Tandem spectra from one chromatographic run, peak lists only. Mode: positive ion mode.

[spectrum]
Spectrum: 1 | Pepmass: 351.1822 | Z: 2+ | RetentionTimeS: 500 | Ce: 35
mz  Int. (%)
59.748  13
70.066  79
72.082  24
84.081  37
86.061  78
86.097  46
101.071  30
110.072  22
129.102  64
132.065  18
143.118  95
171.076  17
186.124  25
187.107  15
215.114  15
232.140  18
266.130  100
266.632  25
286.656  31
361.183  13
418.204  43
531.252  31

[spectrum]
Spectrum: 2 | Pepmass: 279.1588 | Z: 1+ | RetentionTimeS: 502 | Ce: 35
mz  Int. (%)
57.071  6
70.066  11
84.081  7
149.023  100
203.006  4
221.019  9

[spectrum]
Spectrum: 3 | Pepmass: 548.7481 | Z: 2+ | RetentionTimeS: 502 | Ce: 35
mz  Int. (%)
84.045  38
84.081  12
86.097  15
101.071  28
107.049  14
127.087  29
129.066  12
129.102  16
155.082  29
171.076  15
183.149  13
195.076  13
226.082  18
229.118  15
229.155  100
240.097  15
241.082  25
243.109  19
258.109  15
337.115  14
369.140  15
611.241  12

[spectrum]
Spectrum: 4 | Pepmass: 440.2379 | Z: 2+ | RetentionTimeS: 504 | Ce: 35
mz  Int. (%)
70.066  100
86.061  10
86.097  16
112.087  11
115.087  16
127.087  71
140.082  15
143.081  9
155.081  68
158.092  19
171.076  9
175.119  26
183.149  15
202.288  8
212.139  16
237.135  9
255.145  54
304.879  8
423.198  8
555.288  19
612.309  39
613.311  13

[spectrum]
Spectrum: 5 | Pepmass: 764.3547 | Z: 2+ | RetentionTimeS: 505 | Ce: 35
mz  Int. (%)
143.082  17
147.076  4
171.076  44
260.124  100
261.128  11
272.124  4
300.119  19
371.155  6
692.330  5
692.830  5
1011.443  4
1096.539  8
1124.533  8
1125.538  6
1240.591  19
1241.596  11
1268.587  25
1269.587  13
1270.594  7

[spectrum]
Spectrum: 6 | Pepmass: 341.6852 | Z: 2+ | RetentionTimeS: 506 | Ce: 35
mz  Int. (%)
70.066  50
74.007  13
101.071  5
110.071  7
115.087  5
120.012  5
127.087  13
129.102  6
146.027  11
148.006  5
155.081  8
175.119  7
177.999  7
192.032  100
193.036  6
194.048  7
226.119  5
238.020  5
277.656  17
278.160  7
329.193  13
457.252  14

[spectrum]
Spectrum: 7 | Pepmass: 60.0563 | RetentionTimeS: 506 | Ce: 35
mz  Int. (%)
59.061  17
59.891  1
60.056  100

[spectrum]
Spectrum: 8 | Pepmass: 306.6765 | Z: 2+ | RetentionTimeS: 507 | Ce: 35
mz  Int. (%)
60.056  12
70.066  100
72.081  17
74.061  12
84.045  14
84.081  44
110.072  31
112.087  11
115.087  12
127.087  18
129.102  84
155.082  10
156.077  53
175.119  41
198.059  8
213.098  46
247.111  9
256.153  8
289.133  20
329.193  10
383.204  16
400.230  11

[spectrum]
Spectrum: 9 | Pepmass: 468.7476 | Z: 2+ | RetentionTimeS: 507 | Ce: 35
mz  Int. (%)
70.066  88
84.081  16
86.061  18
86.097  35
104.107  11
110.072  10
127.087  100
129.102  17
136.076  9
143.081  12
155.081  91
171.076  23
183.150  16
258.111  12
306.660  13
312.166  10
325.186  9
499.262  10
612.309  30
613.311  10
669.330  50
670.333  15

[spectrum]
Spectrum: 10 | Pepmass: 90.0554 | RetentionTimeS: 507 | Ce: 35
mz  Int. (%)
69.959  17
72.045  100
72.081  91
90.055  52

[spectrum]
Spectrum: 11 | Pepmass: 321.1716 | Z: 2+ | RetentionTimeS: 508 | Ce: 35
mz  Int. (%)
60.045  20
70.066  100
105.066  11
115.087  5
117.066  14
127.087  22
141.102  16
145.061  13
155.081  13
169.097  9
175.119  15
216.098  8
249.145  61
249.647  15
255.145  17
272.172  6
312.166  12
329.193  33
383.202  6
400.230  69
401.233  10
497.283  15

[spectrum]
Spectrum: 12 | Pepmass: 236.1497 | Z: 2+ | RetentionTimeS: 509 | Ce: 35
mz  Int. (%)
56.050  21
70.066  100
72.081  12
74.061  11
84.045  37
84.081  46
98.061  25
115.087  11
129.102  94
130.050  40
181.134  13
182.081  11
190.053  25
194.048  18
200.091  13
204.303  14
218.092  14
218.102  67
227.103  20
228.171  14
272.172  13
304.880  19

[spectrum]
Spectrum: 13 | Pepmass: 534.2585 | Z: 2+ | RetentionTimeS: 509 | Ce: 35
mz  Int. (%)
84.081  34
86.061  14
110.072  10
127.087  85
129.102  100
141.102  11
145.061  9
155.081  65
169.097  19
171.077  10
186.124  25
208.108  16
212.103  11
224.103  10
226.119  41
229.118  23
242.113  8
283.140  16
376.183  9
601.293  9
785.379  12
842.398  13

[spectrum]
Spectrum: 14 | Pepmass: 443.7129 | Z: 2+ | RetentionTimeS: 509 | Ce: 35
mz  Int. (%)
68.050  8
70.066  24
86.061  100
101.071  61
129.066  17
143.082  31
171.076  27
175.119  12
186.087  8
188.103  9
255.145  16
271.140  9
299.135  32
312.166  18
329.193  32
371.171  11
379.684  96
380.185  45
460.233  29
588.292  14
645.314  30
646.316  9

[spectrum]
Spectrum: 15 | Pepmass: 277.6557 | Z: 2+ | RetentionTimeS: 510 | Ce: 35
mz  Int. (%)
70.066  100
84.081  37
110.072  5
115.087  7
127.087  15
129.102  10
140.082  5
147.113  5
155.082  6
158.093  5
175.119  12
207.216  5
255.145  12
259.130  5
272.173  5
277.656  6
304.871  4
312.167  5
329.193  18
400.231  12
440.225  6
457.252  8

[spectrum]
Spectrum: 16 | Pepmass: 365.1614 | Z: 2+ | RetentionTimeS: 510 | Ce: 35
mz  Int. (%)
70.066  34
72.081  100
84.045  61
84.081  23
110.072  56
118.086  52
129.102  19
183.113  49
195.088  19
197.103  23
203.378  20
214.134  24
225.098  89
229.118  20
242.129  26
260.139  21
282.120  19
284.139  24
287.150  33
304.875  26
305.160  72
347.172  22

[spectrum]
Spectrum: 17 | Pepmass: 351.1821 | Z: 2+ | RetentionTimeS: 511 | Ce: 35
mz  Int. (%)
68.050  10
70.066  18
86.061  73
86.097  48
112.087  6
143.082  13
143.118  100
159.077  5
171.076  15
171.113  10
187.071  7
209.092  5
215.114  14
232.141  11
266.130  97
266.631  29
361.183  10
383.168  5
418.204  53
419.207  7
531.252  35
532.254  6

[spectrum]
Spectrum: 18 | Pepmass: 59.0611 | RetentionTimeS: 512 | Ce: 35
mz  Int. (%)
50.026  1
59.061  100

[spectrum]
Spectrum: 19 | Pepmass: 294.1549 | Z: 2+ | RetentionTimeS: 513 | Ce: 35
mz  Int. (%)
55.055  14
62.073  12
67.076  13
67.118  13
70.066  79
72.081  89
84.081  100
86.097  12
129.102  38
147.113  15
174.076  28
195.077  14
208.309  14
211.072  12
230.138  20
244.166  45
258.134  23
259.092  13
276.091  13
276.145  25
304.876  19
504.506  15

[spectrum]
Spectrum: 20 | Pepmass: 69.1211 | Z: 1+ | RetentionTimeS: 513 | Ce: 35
mz  Int. (%)
52.802  78
54.498  90
61.298  79
62.405  84
64.710  95
64.856  87
65.331  100
67.312  78
67.438  78

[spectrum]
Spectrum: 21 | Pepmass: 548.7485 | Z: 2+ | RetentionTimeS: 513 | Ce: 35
mz  Int. (%)
84.045  41
86.097  14
101.071  28
127.087  28
129.102  11
141.102  12
147.076  17
155.081  28
171.076  17
183.149  14
195.076  11
213.087  12
226.082  15
229.118  14
229.155  100
240.098  14
241.082  22
258.108  16
337.115  12
369.140  13
513.242  20
780.365  18

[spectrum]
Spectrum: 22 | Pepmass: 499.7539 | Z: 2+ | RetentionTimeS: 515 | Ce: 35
mz  Int. (%)
70.066  100
72.081  10
84.081  5
86.061  12
86.097  16
110.072  9
112.087  6
115.087  10
127.087  47
129.102  10
141.102  6
147.113  6
155.082  32
171.077  7
187.108  47
209.092  7
226.118  11
244.129  16
294.642  7
773.389  8
812.400  7
844.427  6

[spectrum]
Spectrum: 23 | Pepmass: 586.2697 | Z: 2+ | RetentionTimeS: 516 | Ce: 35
mz  Int. (%)
84.082  11
86.061  11
86.097  10
102.056  10
127.087  43
129.102  30
155.081  37
171.076  24
187.108  100
226.119  17
244.129  43
244.166  34
255.145  11
355.198  11
415.182  13
416.187  12
523.262  33
760.318  9
900.416  17
928.413  16
985.430  19
986.429  11

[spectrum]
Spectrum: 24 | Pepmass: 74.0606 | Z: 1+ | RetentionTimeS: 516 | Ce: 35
mz  Int. (%)
56.050  100
57.034  37
74.061  90

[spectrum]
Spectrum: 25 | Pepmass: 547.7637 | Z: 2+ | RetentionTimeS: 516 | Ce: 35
mz  Int. (%)
86.061  23
86.097  22
127.087  67
129.102  22
141.102  25
147.076  45
155.082  63
169.097  30
171.076  23
197.103  21
226.119  22
229.118  24
229.155  40
305.651  21
315.178  24
343.172  58
485.241  24
513.241  75
514.244  21
752.367  40
780.364  100
781.366  44

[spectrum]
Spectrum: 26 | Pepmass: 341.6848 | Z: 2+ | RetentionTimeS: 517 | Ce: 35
mz  Int. (%)
70.066  100
101.071  19
115.087  18
127.087  24
129.066  17
155.081  14
175.119  17
192.032  18
226.119  13
255.145  11
269.143  12
272.172  8
277.656  57
278.157  17
306.166  9
329.193  52
330.197  8
439.241  10
440.223  14
457.252  36
458.254  6
554.304  9

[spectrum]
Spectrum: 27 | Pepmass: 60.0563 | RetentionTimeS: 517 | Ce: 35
mz  Int. (%)
59.061  22
60.056  100

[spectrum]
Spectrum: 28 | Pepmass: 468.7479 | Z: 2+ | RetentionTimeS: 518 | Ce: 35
mz  Int. (%)
70.066  75
84.081  10
86.061  16
86.097  33
104.108  11
127.087  95
129.102  13
143.082  16
155.082  100
171.076  13
183.149  19
240.171  10
250.155  11
258.110  16
306.659  10
482.235  8
499.261  11
612.310  38
613.312  11
669.331  52
670.335  21
782.416  10

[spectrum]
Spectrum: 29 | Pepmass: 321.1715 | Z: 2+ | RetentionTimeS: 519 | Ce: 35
mz  Int. (%)
60.045  20
70.066  100
83.086  16
84.081  15
86.061  21
95.086  11
97.102  13
105.066  14
117.066  13
127.087  17
129.102  12
145.061  13
155.082  15
175.119  15
216.098  12
249.146  42
255.146  15
284.145  11
303.305  12
329.193  29
400.230  50
401.234  11

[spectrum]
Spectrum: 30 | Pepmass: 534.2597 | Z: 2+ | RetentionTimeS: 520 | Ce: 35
mz  Int. (%)
84.081  23
86.097  9
127.087  89
129.102  100
130.106  9
141.102  12
145.061  8
155.082  82
169.097  13
186.124  33
191.066  18
208.108  13
212.103  10
226.118  32
229.118  27
255.145  9
283.140  18
304.869  8
411.235  8
601.295  8
840.395  11
842.399  14

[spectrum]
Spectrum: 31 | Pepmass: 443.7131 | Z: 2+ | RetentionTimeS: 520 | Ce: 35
mz  Int. (%)
70.066  48
86.061  100
86.097  12
101.071  53
129.066  18
129.102  15
143.082  27
155.081  10
171.076  30
175.119  15
188.103  10
255.145  18
299.135  25
312.166  12
329.193  35
379.684  87
380.186  31
460.232  32
588.292  14
645.314  28
646.315  10
758.360  11

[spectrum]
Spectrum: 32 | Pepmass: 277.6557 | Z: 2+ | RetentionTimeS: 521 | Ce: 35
mz  Int. (%)
70.066  100
84.081  5
115.087  6
127.087  54
141.102  4
155.082  19
158.092  5
175.119  16
249.145  13
255.145  17
272.172  4
312.166  6
329.193  21
383.203  6
400.230  49
401.234  8

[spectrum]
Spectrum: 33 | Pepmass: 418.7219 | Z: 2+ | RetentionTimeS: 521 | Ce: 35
mz  Int. (%)
70.066  100
84.081  11
115.087  18
127.087  58
129.102  23
149.023  9
155.082  48
169.061  10
175.119  16
198.124  9
203.264  8
226.118  27
255.145  13
272.172  13
277.656  11
283.141  11
304.865  10
312.167  10
329.193  44
457.252  11
554.304  16
611.327  11

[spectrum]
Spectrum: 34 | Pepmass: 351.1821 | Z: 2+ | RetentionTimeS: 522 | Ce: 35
mz  Int. (%)
68.050  6
70.066  12
86.061  58
86.097  43
143.082  9
143.118  81
144.121  5
171.076  10
171.113  9
173.092  5
187.071  6
202.784  5
215.114  11
232.141  7
266.130  100
266.632  14
304.876  7
361.182  9
418.205  41
419.206  5
531.252  23
532.256  6

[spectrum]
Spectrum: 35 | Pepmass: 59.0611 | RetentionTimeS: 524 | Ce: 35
mz  Int. (%)
59.061  100

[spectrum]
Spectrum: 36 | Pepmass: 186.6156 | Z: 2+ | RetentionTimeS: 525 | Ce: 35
mz  Int. (%)
70.066  100
76.204  15
84.081  46
88.022  87
88.059  15
101.071  17
127.087  55
128.071  19
129.102  34
130.086  28
140.071  16
140.107  18
141.066  38
141.102  20
147.113  35
155.081  15
170.081  47
202.879  58
244.166  30
301.186  17
304.873  58
348.310  16

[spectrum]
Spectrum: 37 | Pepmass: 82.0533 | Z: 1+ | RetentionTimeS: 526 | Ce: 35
mz  Int. (%)
75.901  48
82.053  100

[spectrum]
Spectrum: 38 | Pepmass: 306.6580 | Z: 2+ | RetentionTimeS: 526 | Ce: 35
mz  Int. (%)
55.421  5
70.066  100
84.081  17
102.055  7
110.072  8
127.087  54
129.102  12
130.086  5
132.066  7
133.061  6
146.027  6
155.082  15
156.076  9
175.119  17
189.087  5
203.049  5
255.145  7
272.172  8
278.148  26
329.193  22
440.224  15
458.235  15

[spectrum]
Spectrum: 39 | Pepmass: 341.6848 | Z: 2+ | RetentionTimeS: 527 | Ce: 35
mz  Int. (%)
70.066  100
101.071  14
115.087  15
127.087  22
129.066  10
155.081  12
175.119  13
226.118  12
244.129  6
255.145  11
269.142  10
272.171  5
277.656  45
278.157  11
306.166  7
312.167  6
329.193  39
411.245  6
439.241  24
440.220  10
457.252  26
554.304  6

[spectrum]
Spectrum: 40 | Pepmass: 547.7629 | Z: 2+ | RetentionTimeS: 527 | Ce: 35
mz  Int. (%)
90.055  18
127.087  18
129.102  21
141.102  21
147.077  31
155.082  21
169.097  29
171.077  21
268.129  17
305.651  20
315.165  18
315.179  16
343.173  62
390.686  23
485.242  29
495.230  21
513.241  69
582.287  24
610.295  19
752.367  42
780.363  100
781.365  36

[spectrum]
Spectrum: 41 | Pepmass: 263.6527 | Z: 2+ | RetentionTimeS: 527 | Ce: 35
mz  Int. (%)
59.716  11
69.964  10
70.066  100
79.289  10
84.081  21
110.071  37
124.987  9
127.087  56
129.102  20
132.011  12
144.685  9
147.113  13
155.081  29
156.077  17
219.174  15
226.155  12
235.142  21
244.165  26
301.187  26
372.224  41
373.227  10
482.875  10

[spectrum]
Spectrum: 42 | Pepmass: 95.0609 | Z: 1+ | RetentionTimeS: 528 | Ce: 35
mz  Int. (%)
61.934  4
62.085  5
67.097  5
68.050  15
69.981  5
75.934  5
75.937  4
75.954  5
95.061  100

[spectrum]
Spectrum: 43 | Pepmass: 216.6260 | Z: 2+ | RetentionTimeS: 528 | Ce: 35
mz  Int. (%)
67.187  25
70.066  85
70.068  24
72.081  100
84.081  59
86.061  24
97.029  50
112.040  25
116.071  34
126.055  27
129.102  49
130.086  35
143.058  49
147.113  43
157.097  39
158.081  87
170.081  74
171.076  33
175.119  33
198.076  86
200.103  24
200.128  46

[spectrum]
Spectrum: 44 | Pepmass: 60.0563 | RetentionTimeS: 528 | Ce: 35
mz  Int. (%)
59.061  35
60.056  100

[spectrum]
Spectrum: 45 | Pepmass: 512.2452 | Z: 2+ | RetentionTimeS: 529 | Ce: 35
mz  Int. (%)
84.081  45
86.061  32
86.097  27
110.072  45
127.087  75
129.102  59
141.102  43
155.082  52
156.077  43
169.097  55
171.077  44
226.119  35
244.129  98
255.144  28
315.178  38
343.173  59
485.247  28
495.232  46
610.294  25
752.364  27
780.363  100
781.371  44

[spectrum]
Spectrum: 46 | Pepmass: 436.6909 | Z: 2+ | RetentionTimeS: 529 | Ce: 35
mz  Int. (%)
70.066  58
84.045  12
84.081  15
86.061  46
100.076  13
101.071  13
127.087  12
130.050  22
141.066  11
155.081  10
159.076  11
175.119  33
187.071  10
189.087  100
202.066  11
202.077  21
238.071  22
266.114  13
274.188  16
304.873  28
316.198  10
400.219  27

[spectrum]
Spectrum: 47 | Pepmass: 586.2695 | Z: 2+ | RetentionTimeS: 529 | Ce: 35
mz  Int. (%)
115.087  5
127.087  39
129.102  8
141.102  6
143.082  5
155.082  36
171.076  7
187.108  100
188.111  7
205.272  6
226.119  11
227.103  5
229.118  5
244.129  37
304.868  6
727.356  5
760.322  10
900.421  13
928.411  16
929.407  6
985.434  23
986.435  13

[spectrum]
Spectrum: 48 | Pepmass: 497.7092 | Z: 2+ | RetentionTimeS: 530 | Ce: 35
mz  Int. (%)
70.066  100
76.040  10
84.045  37
86.061  18
86.097  9
102.055  36
110.072  12
127.087  22
130.050  11
143.082  10
155.082  19
165.103  17
171.076  17
187.072  54
204.197  10
205.082  10
226.119  10
255.145  9
266.114  13
333.156  15
408.189  15
436.184  19

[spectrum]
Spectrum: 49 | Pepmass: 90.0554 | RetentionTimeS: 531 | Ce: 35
mz  Int. (%)
64.078  19
72.081  38
79.059  15
90.056  100

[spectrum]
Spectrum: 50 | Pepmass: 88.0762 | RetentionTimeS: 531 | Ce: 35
mz  Int. (%)
70.066  3
72.045  2
79.015  1
82.908  1
88.076  100

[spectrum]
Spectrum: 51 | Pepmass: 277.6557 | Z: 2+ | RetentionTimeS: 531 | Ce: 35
mz  Int. (%)
70.066  100
115.087  4
127.087  70
128.090  5
140.082  5
141.102  6
155.082  26
158.093  5
175.119  14
212.140  5
249.145  14
255.145  20
272.172  5
312.167  10
329.193  23
383.204  8
400.230  68
401.233  12

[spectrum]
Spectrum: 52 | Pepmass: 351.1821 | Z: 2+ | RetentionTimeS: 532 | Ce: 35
mz  Int. (%)
62.071  8
68.050  12
70.066  43
84.081  15
86.061  77
86.097  49
127.087  9
129.102  11
143.082  11
143.118  89
171.077  12
173.092  8
187.071  8
215.114  17
265.637  8
266.130  100
266.631  21
304.874  11
418.204  42
514.225  8
531.252  25
532.258  9

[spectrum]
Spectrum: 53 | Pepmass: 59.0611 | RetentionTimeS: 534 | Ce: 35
mz  Int. (%)
59.061  100

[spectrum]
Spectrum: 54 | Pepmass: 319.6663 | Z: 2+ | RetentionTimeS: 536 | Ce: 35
mz  Int. (%)
70.066  47
74.061  22
84.081  32
86.097  37
100.076  20
110.072  58
115.050  24
129.102  61
135.067  28
143.045  32
145.097  39
148.060  28
156.077  93
173.092  31
185.056  100
203.103  38
218.094  20
231.097  21
235.120  26
284.144  24
304.878  19
319.666  24

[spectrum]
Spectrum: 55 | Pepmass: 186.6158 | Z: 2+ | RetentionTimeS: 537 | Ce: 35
mz  Int. (%)
57.623  16
61.826  13
62.137  13
67.207  15
70.066  100
79.918  14
84.045  23
84.081  26
88.022  57
127.033  52
127.087  34
129.102  35
130.087  15
130.159  20
140.070  41
140.107  52
141.066  20
147.113  23
164.077  13
201.136  15
244.164  14
246.841  13

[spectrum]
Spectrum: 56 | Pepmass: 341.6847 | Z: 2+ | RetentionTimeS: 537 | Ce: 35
mz  Int. (%)
70.066  100
84.081  6
101.071  10
115.087  14
127.087  19
129.066  6
147.076  7
155.082  11
175.119  8
226.118  9
227.103  6
244.129  12
255.145  6
269.143  9
277.656  29
278.158  8
329.193  22
354.224  8
382.219  8
411.246  16
439.241  45
457.252  17

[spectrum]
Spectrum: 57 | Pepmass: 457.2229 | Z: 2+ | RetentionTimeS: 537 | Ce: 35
mz  Int. (%)
70.066  100
74.061  13
84.081  14
86.061  9
90.055  9
102.055  14
120.066  57
127.087  24
129.066  7
129.102  36
141.102  8
155.082  18
157.097  10
185.092  10
186.124  22
191.066  8
224.103  13
226.118  11
242.114  9
393.193  15
557.278  14
601.294  10

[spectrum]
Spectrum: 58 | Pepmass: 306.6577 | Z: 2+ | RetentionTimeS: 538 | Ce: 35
mz  Int. (%)
70.066  100
84.045  8
84.081  21
110.072  9
112.087  10
127.087  44
129.102  10
132.066  18
146.027  10
155.082  16
156.077  8
159.076  11
173.092  8
175.119  24
189.087  12
208.062  8
278.148  19
304.868  9
319.351  8
329.193  19
440.225  24
458.237  13

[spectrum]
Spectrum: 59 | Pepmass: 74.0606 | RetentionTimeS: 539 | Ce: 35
mz  Int. (%)
50.057  5
50.796  4
52.624  5
53.690  5
53.775  5
54.256  4
55.699  4
55.708  5
56.050  100
57.034  23
57.782  5
57.803  5
59.871  5
59.916  7
60.606  5
64.782  6
64.824  5
65.639  4
70.084  5
70.158  5
74.061  98

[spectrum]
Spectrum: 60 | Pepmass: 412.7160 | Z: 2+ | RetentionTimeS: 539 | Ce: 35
mz  Int. (%)
70.066  100
84.081  23
86.061  47
101.071  33
110.072  13
127.087  31
129.066  17
129.102  45
143.082  21
155.082  32
171.077  43
226.119  13
226.155  24
258.110  13
263.653  22
301.187  10
348.687  54
349.190  23
358.208  13
396.188  18
526.300  12
527.304  11

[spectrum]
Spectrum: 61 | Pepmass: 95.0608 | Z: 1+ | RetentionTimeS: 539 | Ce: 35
mz  Int. (%)
66.885  3
68.050  10
69.045  5
70.082  4
95.061  100

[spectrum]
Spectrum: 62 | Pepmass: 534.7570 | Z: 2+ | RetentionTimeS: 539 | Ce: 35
mz  Int. (%)
86.061  7
127.087  52
129.102  24
132.066  19
155.082  46
171.076  9
186.124  9
197.103  15
226.118  14
229.118  100
230.121  15
286.140  15
299.063  12
415.241  13
487.225  39
488.228  9
615.284  17
755.377  9
783.372  8
812.399  9
840.395  35
841.397  13

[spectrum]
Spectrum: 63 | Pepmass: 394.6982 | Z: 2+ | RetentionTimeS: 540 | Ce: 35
mz  Int. (%)
64.725  7
70.066  29
86.061  57
86.097  33
90.055  6
110.072  7
112.087  8
115.087  9
127.087  6
129.102  6
143.082  9
143.118  55
156.077  7
171.077  11
203.246  22
245.124  8
304.865  19
304.887  10
309.646  100
310.148  37
505.238  20
520.366  7

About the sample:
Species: Bacteroides fragilis
Acquired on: Thermo Q-Exactive HF
Preparation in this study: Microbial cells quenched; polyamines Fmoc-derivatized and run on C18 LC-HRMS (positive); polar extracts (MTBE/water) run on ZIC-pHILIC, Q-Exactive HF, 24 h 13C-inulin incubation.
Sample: time: 24 h; material: microbial cells; method: HILIC-HRMS; strain: ATCC 25285; treatment: 13C-labelled inulin tracer
Dataset: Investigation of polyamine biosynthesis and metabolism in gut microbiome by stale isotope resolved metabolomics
